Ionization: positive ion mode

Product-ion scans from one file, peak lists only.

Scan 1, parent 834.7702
90.977/100; 106.951/11; 158.965/28; 216.925/13; 226.953/46; 242.927/7

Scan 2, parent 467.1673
57.071/5; 84.960/37; 184.074/100

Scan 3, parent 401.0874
57.071/100; 321.213/13

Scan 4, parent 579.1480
84.961/33; 184.074/100

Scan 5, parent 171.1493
57.071/8; 84.960/100; 86.097/7

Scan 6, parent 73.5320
57.071/100

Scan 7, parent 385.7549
184.074/100

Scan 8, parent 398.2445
98.962/100

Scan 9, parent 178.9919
57.071/100; 71.087/5; 86.097/47; 89.060/39

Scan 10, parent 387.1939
84.961/23; 184.074/100

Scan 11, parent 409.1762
84.960/24; 184.074/100

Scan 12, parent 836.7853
96.923/62; 120.004/6; 122.925/14; 150.015/9; 177.027/6; 216.925/100; 218.922/23; 219.084/9; 232.898/26; 352.901/7

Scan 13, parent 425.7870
84.961/23; 184.074/100

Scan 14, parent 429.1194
84.961/21; 184.074/100

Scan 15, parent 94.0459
57.071/12; 84.960/100; 86.097/9; 89.060/7

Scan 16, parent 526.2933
84.961/21; 184.074/100

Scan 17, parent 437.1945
84.960/100; 102.129/12

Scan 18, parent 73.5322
57.071/100

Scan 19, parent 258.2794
58.066/32; 89.061/100

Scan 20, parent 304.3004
84.960/18; 184.074/100

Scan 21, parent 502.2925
58.066/100

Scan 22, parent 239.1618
84.960/16; 184.074/100

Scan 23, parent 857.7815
90.977/100; 106.951/11; 158.965/28; 216.925/13; 226.953/46; 242.927/7

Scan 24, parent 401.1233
84.960/16; 184.074/100

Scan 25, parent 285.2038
84.960/15; 184.074/100

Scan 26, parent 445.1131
84.960/15; 184.074/100

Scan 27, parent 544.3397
57.071/19; 84.960/100; 86.097/14; 102.128/13

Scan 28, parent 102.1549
57.071/14; 84.960/100; 86.097/13; 89.061/13

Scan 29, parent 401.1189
84.960/13; 184.074/100

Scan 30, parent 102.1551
57.071/22; 84.960/100; 86.097/16; 89.060/15

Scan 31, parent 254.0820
57.071/100; 95.087/7

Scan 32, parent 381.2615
58.066/29; 98.963/100

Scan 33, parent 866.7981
80.949/100; 82.946/20; 96.923/32; 98.920/7; 106.951/46; 122.925/7; 150.015/5; 216.925/52; 218.922/12; 232.898/14

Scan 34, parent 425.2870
58.066/65; 317.088/100; 425.281/30

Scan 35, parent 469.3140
84.960/11; 184.074/100

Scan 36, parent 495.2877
57.071/85; 71.086/12; 98.963/5; 102.129/56; 185.078/100; 317.085/26; 321.212/12; 339.291/5; 361.278/6

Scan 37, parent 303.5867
84.960/100; 102.129/18

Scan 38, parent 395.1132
69.070/6; 317.086/100; 331.097/6

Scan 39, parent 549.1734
84.960/10; 184.074/100

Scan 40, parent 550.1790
84.960/10; 184.074/100

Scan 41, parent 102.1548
57.071/23; 84.960/100; 86.097/17; 89.060/22

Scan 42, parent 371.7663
84.961/100; 321.211/4

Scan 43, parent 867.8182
90.977/100; 106.951/11

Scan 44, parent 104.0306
57.071/100; 71.086/16; 89.060/97; 102.129/57

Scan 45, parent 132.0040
57.071/33; 71.086/4; 84.960/100; 86.097/21; 89.060/29; 102.128/18

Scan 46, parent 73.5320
57.071/100

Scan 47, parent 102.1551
57.071/33; 84.960/100; 86.097/21; 89.061/32

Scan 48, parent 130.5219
57.071/47; 71.087/5; 84.961/100; 86.097/26; 89.061/42; 102.128/22; 104.108/5

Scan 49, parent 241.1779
84.961/100

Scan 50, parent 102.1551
57.071/55; 71.086/6; 84.961/100; 86.097/27; 89.060/45

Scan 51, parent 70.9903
57.071/100

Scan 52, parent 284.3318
84.960/100

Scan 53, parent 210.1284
70.066/11; 84.082/43; 84.960/100; 89.060/5; 110.072/5; 155.902/16; 185.913/7

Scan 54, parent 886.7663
90.977/100; 106.951/11; 158.965/28; 216.925/13; 226.953/46; 242.927/7

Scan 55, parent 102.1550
57.071/54; 71.086/9; 84.960/100; 86.097/29; 89.060/53

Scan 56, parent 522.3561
99.972/100

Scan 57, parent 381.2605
84.961/100; 321.212/5

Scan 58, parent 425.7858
319.196/51; 321.211/100

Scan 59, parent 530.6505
184.074/100

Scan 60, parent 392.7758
163.017/100; 264.271/100

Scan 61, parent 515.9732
57.071/70; 84.960/100; 86.097/37; 102.129/34; 186.079/8; 321.213/7

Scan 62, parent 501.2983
102.128/41; 185.077/100; 321.212/7

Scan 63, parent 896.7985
90.977/100; 106.951/11; 158.965/28; 216.925/13; 226.953/46; 242.927/7

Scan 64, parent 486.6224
184.074/100

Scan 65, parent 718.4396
69.071/7; 102.129/100; 339.292/16; 504.345/5; 604.540/10

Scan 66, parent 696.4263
58.067/6; 81.071/25; 104.107/100; 277.217/16; 339.290/59; 387.291/13; 504.346/16

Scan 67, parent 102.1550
57.071/75; 71.086/17; 84.960/99; 86.097/40; 89.061/100; 95.086/4

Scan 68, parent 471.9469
81.070/6; 102.129/100; 104.107/26; 339.291/17

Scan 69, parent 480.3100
84.960/100; 339.291/7

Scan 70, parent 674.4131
58.067/11; 97.102/4; 104.108/100; 277.217/19; 337.117/7; 631.400/17; 653.413/6

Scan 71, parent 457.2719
84.960/100; 102.129/32; 104.108/9; 283.264/6; 339.291/5; 361.275/4

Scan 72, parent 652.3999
104.108/100; 337.118/9; 367.200/6; 609.383/12; 631.396/34

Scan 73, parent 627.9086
184.074/100

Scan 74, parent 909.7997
90.977/100; 106.951/11; 158.965/32; 226.953/62; 242.927/9

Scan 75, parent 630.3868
322.214/24; 337.115/18; 565.349/7; 587.367/100

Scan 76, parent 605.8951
84.961/100; 95.087/5; 104.108/10; 321.212/6

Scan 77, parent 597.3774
89.060/4; 184.074/100

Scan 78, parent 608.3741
104.108/100; 337.116/7; 364.262/13

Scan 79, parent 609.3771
84.960/100; 321.213/6

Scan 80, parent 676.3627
89.061/5; 184.074/100

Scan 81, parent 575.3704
84.961/100; 95.087/6; 321.214/7

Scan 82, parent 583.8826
84.961/100; 95.087/6; 321.214/7

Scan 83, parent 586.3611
322.213/88; 364.262/100; 498.313/42

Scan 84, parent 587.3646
84.961/100; 102.129/34; 321.214/7

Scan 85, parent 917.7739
90.977/100; 106.951/11; 158.965/28; 216.925/13; 226.953/46; 242.927/7

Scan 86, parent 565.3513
102.128/100; 321.214/21; 478.333/10

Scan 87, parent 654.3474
84.961/100; 95.087/6; 321.214/6; 339.291/6

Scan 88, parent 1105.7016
184.074/100; 542.340/4

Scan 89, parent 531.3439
84.960/100; 102.129/36; 321.213/7

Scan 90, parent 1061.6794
84.960/74; 102.128/28; 186.079/7; 520.328/96; 520.830/43; 542.341/100; 542.843/51; 564.354/83; 564.856/40; 586.367/48; 586.870/31; 608.380/34; 608.883/22; 630.394/23

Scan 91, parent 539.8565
84.960/100; 102.129/36; 321.213/7
